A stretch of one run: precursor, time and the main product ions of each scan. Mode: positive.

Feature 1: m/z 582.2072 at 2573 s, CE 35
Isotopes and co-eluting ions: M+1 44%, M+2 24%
mass	rel_int
223.028	36
355.181	115
356.193	133
370.991	555
371.947	999
519.261	47
519.910	153

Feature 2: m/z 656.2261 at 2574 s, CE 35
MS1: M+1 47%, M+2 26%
mass	rel_int
207.087	204
223.046	503
224.188	207
355.154	503
356.182	667
371.053	960
372.036	999
445.027	252
446.015	450
593.670	324

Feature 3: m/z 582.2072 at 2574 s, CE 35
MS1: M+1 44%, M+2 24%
mass	rel_int
223.159	44
224.975	35
355.122	64
356.184	49
357.128	143
370.992	330
371.925	265
372.932	999
520.802	240

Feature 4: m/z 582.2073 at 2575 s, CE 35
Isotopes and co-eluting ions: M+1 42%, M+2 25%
mass	rel_int
223.062	39
355.067	130
371.008	999
372.046	85
518.766	125

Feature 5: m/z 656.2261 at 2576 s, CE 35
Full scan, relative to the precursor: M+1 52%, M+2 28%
mass	rel_int
207.160	155
223.143	230
267.161	90
281.128	74
296.979	71
355.100	649
371.026	999
429.051	75
444.970	471
592.578	196

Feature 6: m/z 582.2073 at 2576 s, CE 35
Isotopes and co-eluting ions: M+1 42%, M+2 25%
mass	rel_int
223.104	40
355.071	101
356.119	155
371.000	531
372.002	999
519.220	61
519.932	132

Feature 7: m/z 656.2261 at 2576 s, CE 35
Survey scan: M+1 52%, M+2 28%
mass	rel_int
207.113	141
223.041	203
224.103	156
355.100	420
356.089	624
371.006	627
372.074	999
444.883	255
446.014	492
593.684	320

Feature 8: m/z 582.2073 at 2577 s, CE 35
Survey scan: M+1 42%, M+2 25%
mass	rel_int
355.044	60
356.134	63
357.089	211
370.970	495
372.168	558
373.064	999
446.870	73
520.044	53
520.812	230
538.156	82

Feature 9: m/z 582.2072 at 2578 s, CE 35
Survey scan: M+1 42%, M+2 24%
mass	rel_int
223.128	47
355.078	125
370.954	999
372.026	83
519.007	99

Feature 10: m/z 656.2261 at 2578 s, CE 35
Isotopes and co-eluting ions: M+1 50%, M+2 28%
mass	rel_int
207.109	133
223.171	221
267.085	117
281.126	56
296.956	48
355.219	571
370.982	999
429.233	104
445.014	397
592.642	181

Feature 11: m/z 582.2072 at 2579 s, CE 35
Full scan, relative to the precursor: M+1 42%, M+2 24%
mass	rel_int
223.166	33
355.132	108
356.058	144
370.955	539
371.970	999
519.324	88
519.993	140

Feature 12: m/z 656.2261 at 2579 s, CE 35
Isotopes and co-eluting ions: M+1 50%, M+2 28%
mass	rel_int
207.146	133
223.033	278
268.221	94
355.106	484
356.094	543
371.007	687
371.982	999
444.839	267
446.052	456
593.642	321

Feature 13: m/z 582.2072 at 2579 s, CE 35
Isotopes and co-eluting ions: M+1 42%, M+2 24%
mass	rel_int
355.051	104
356.098	52
357.104	189
370.913	368
372.033	434
373.094	999
520.247	52
520.992	236
538.391	60
567.293	42

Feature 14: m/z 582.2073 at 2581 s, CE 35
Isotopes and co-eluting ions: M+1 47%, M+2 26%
mass	rel_int
223.065	42
355.147	110
370.950	999
371.945	82
518.841	132

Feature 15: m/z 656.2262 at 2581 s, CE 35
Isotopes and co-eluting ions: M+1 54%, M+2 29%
mass	rel_int
207.164	101
223.164	192
267.151	106
281.119	44
297.005	55
355.099	541
371.036	999
429.064	57
445.039	438
592.812	125

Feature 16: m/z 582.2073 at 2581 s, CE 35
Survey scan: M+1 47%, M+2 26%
mass	rel_int
223.057	40
355.114	112
356.180	137
370.963	476
372.031	999
519.228	94
519.950	108

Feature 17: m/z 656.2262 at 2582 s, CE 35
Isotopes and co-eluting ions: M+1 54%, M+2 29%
mass	rel_int
206.997	162
223.005	233
224.135	197
355.123	419
356.090	564
370.898	717
372.058	999
444.995	293
446.041	401
593.330	244

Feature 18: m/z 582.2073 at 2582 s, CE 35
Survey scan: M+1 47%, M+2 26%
mass	rel_int
223.081	43
355.235	83
356.440	48
357.237	126
370.925	341
371.999	359
373.124	999
520.087	32
521.021	220
538.406	54

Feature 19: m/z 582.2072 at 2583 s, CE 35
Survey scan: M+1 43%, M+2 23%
mass	rel_int
223.063	44
355.091	107
370.922	999
371.922	59
518.860	112

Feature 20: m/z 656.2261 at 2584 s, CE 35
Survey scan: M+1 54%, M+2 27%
mass	rel_int
207.172	161
223.156	221
267.062	148
281.126	53
296.983	57
355.190	504
370.939	999
429.092	97
445.053	332
592.690	158

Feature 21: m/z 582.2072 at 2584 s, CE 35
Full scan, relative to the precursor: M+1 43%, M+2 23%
mass	rel_int
223.035	40
224.120	44
355.237	96
356.097	134
370.978	479
371.981	999
519.719	176

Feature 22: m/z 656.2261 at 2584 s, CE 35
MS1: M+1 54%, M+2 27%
mass	rel_int
207.075	145
223.090	244
267.104	141
355.105	350
356.128	576
371.078	855
372.079	999
444.880	272
445.968	640
593.642	308

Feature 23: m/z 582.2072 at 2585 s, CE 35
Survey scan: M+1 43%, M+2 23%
mass	rel_int
223.124	53
281.049	54
355.068	72
356.162	51
357.125	221
370.952	373
372.107	379
373.056	999
520.165	72
520.918	195

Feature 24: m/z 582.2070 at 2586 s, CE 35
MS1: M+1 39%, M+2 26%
mass	rel_int
223.162	34
355.105	133
371.026	999
371.953	81
518.847	97

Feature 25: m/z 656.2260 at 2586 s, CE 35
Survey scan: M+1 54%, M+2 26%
mass	rel_int
207.079	158
223.132	287
267.094	141
281.170	81
297.086	50
355.170	703
371.062	999
429.053	92
444.971	450
592.686	161

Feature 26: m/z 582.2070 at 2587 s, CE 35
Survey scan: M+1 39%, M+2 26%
mass	rel_int
223.015	33
224.175	46
355.121	101
356.142	150
370.969	510
372.051	999
519.168	41
519.880	165
537.135	46

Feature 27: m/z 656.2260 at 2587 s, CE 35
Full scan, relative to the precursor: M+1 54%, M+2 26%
mass	rel_int
207.139	147
223.107	246
224.129	131
355.068	383
356.053	399
370.942	641
372.083	999
444.962	241
446.047	419
593.491	249

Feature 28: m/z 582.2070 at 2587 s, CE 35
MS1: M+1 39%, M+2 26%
mass	rel_int
355.077	70
356.166	53
357.187	157
371.086	434
372.199	415
373.010	999
446.893	47
520.276	94
520.930	230
538.384	37

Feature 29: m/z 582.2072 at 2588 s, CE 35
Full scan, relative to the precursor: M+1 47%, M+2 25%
mass	rel_int
223.130	36
355.050	114
370.975	999
372.057	86
518.767	124

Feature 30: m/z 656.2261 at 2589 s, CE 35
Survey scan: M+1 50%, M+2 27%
mass	rel_int
207.221	128
223.172	266
267.106	100
297.027	63
355.104	769
371.147	999
429.078	148
444.919	457
592.238	79
592.866	131

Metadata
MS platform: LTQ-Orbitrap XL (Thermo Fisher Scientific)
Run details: blank or medium control
Data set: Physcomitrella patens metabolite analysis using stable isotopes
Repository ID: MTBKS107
